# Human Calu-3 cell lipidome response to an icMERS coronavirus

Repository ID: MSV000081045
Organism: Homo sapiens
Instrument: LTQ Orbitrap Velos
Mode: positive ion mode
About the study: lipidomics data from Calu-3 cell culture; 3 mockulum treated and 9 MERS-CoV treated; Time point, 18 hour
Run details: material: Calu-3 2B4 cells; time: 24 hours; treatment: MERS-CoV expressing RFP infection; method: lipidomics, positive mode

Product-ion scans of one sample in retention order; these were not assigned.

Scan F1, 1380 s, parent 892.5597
strong (>30%): 525.1798 581.2430
medium (5-30%): 256.2635 337.0240 393.0867 469.1163 637.3059
weak (<5%): 147.1169 239.0469

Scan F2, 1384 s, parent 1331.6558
strong (>30%): 696.2212 1014.6154 1015.2895 1185.0093 1247.7634 1250.2214 1250.8270 1295.5288 1310.6920 1314.5940

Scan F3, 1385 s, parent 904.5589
strong (>30%): 525.1801 581.2431
medium (5-30%): 337.0240 393.0869 469.1174 637.3057
weak (<5%): 147.1171 239.0470 266.9899

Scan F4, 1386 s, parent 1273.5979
strong (>30%): 525.1779 581.2432
medium (5-30%): 294.1613 296.0388 393.0865 583.6937 637.3070 647.0657 670.9948 1081.1093

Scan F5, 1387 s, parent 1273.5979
strong (>30%): 581.3446 637.4048
medium (5-30%): 525.2673
weak (<5%): 469.2121

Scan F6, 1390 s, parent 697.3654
strong (>30%): 581.2426 637.3054
medium (5-30%): 525.1791 599.5011 659.2892
weak (<5%): 577.5231 603.4202 660.2943

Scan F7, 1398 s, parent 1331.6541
strong (>30%): 873.8423 1013.3347 1018.2955 1228.8696 1301.5627
medium (5-30%): 652.2378 659.2565 695.5789 1269.2865 1296.7780

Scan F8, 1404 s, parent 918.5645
strong (>30%): 637.3768 638.3828 639.3661
medium (5-30%): 280.2001 281.2122
weak (<5%): 282.3029 582.3561 583.3603

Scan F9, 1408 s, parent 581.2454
strong (>30%): 337.0248 393.0877 525.1812 581.2443
medium (5-30%): 147.1173 239.0475 469.1187 526.1847
weak (<5%): 295.1104 394.0910

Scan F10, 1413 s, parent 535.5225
strong (>30%): 280.2379
medium (5-30%): 256.2060 263.2670 278.2122 279.2228 475.4223 517.4546 519.1893
weak (<5%): 503.1357 518.3560

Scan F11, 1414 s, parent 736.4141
strong (>30%): 100.1119
medium (5-30%): 184.0735
weak (<5%): 106.9095 277.2436 294.1907 704.9190

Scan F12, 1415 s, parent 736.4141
strong (>30%): 674.5928 676.5991 717.9286 718.6097 719.5807
medium (5-30%): 481.2896 637.3707 638.6286 659.8722 660.5853
